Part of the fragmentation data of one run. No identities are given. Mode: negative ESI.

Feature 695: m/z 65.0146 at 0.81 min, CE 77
64.007:4 65.015:100

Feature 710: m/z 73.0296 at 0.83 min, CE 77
73.030:100

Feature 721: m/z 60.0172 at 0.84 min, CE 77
59.985:1 60.017:100

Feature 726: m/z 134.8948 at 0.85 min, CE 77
90.088:1 99.926:12 134.895:100

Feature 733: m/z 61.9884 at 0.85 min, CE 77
45.994:8 61.988:100

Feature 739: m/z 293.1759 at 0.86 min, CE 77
71.014:6 96.960:8 136.090:9 192.116:16 193.160:29 220.147:50 221.155:100 236.106:68 249.186:11 293.177:13

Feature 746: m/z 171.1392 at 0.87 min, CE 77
171.103:1 171.109:1 171.139:100

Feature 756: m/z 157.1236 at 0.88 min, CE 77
157.089:1 157.097:1 157.124:100 157.151:1 157.157:1

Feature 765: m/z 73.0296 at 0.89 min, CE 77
73.030:100

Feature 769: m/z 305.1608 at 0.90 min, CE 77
57.035:13 59.018:5 79.958:100

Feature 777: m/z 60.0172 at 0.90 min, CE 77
60.017:100

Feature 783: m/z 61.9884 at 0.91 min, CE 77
45.994:9 61.988:100

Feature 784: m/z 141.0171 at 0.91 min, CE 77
59.014:100

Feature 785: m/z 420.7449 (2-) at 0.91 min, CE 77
90.986:8 96.403:6 96.970:4 105.063:5 128.280:5 140.012:5 148.849:5 152.996:100 161.921:6 253.219:18 255.233:87 257.242:5 294.284:5 376.252:42 489.258:6

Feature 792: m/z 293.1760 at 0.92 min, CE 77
71.014:9 79.958:9 96.960:29 136.090:16 192.116:25 193.161:27 220.147:53 221.155:100 236.106:61 249.187:12 293.180:20

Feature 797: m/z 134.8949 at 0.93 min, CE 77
99.926:13 134.895:100

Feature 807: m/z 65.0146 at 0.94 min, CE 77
56.408:2 65.015:100

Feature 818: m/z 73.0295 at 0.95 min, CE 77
73.030:100

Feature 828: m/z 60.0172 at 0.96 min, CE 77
60.017:100

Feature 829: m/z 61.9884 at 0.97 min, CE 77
45.994:7 61.988:100

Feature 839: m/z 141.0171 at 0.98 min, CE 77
59.014:100

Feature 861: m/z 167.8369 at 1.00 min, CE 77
43.588:5 45.622:6 57.392:5 94.688:5 109.338:6 132.868:100 167.836:10

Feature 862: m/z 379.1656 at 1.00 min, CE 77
67.940:30 116.073:52 130.088:34 341.193:71 343.244:100

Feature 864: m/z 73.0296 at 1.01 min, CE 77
73.030:100

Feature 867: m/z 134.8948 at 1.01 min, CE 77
93.082:2 99.926:13 134.895:100

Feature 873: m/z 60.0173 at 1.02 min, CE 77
59.014:1 60.017:100

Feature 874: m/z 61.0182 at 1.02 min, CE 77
61.018:100

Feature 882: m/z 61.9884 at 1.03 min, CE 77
45.994:7 61.988:100

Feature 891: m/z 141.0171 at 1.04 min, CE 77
59.014:100

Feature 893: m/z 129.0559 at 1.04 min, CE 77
95.251:22 129.056:100

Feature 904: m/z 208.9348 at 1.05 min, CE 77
132.522:86 144.102:91 159.229:73 175.563:79 179.765:100 206.258:84

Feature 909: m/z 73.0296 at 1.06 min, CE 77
73.030:100

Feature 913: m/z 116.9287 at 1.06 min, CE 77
58.213:2 73.332:3 79.772:3 99.926:34 116.929:100

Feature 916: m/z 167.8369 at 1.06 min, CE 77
45.569:5 46.748:5 128.019:5 132.868:100 167.837:14

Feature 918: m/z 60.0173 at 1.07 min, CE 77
60.017:100

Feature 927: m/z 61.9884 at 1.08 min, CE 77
45.994:7 61.988:100

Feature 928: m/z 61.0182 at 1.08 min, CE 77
61.018:100

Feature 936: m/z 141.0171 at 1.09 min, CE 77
59.014:100

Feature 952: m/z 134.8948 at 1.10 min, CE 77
45.043:5 62.912:4 99.926:9 109.973:4 127.996:4 134.895:100

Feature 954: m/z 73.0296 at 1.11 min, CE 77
60.055:1 73.030:100

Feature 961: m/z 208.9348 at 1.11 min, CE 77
86.972:88 135.744:84 139.879:84 161.200:84 188.640:100

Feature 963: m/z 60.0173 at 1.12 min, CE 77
59.986:1 60.017:100

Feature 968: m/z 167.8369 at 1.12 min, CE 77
132.868:100 167.836:13

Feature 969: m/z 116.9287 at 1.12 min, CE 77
50.056:2 99.926:32 116.929:100

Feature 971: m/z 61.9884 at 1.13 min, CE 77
45.994:6 61.988:100

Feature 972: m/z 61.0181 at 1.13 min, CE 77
61.018:100

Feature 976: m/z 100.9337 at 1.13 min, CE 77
41.065:5 52.069:4 83.931:13 100.934:100

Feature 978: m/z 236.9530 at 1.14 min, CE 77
51.240:6 57.326:7 87.391:7 93.538:6 94.279:7 94.287:7 99.926:40 100.934:9 116.929:100 117.689:6

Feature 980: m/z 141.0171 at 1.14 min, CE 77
59.014:100

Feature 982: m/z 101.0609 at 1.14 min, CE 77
83.931:12 101.061:100

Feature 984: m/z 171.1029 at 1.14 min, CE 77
127.113:65 171.103:100

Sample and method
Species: Escherichia coli
Mass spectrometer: Thermo Orbitrap Exploris 240
Preparation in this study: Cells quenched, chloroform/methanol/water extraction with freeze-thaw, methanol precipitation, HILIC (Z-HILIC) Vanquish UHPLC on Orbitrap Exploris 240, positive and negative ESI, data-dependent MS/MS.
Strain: clinical isolate
Dose: 4x MIC
Time: 4 h
Material: bacterial cell pellet
Title: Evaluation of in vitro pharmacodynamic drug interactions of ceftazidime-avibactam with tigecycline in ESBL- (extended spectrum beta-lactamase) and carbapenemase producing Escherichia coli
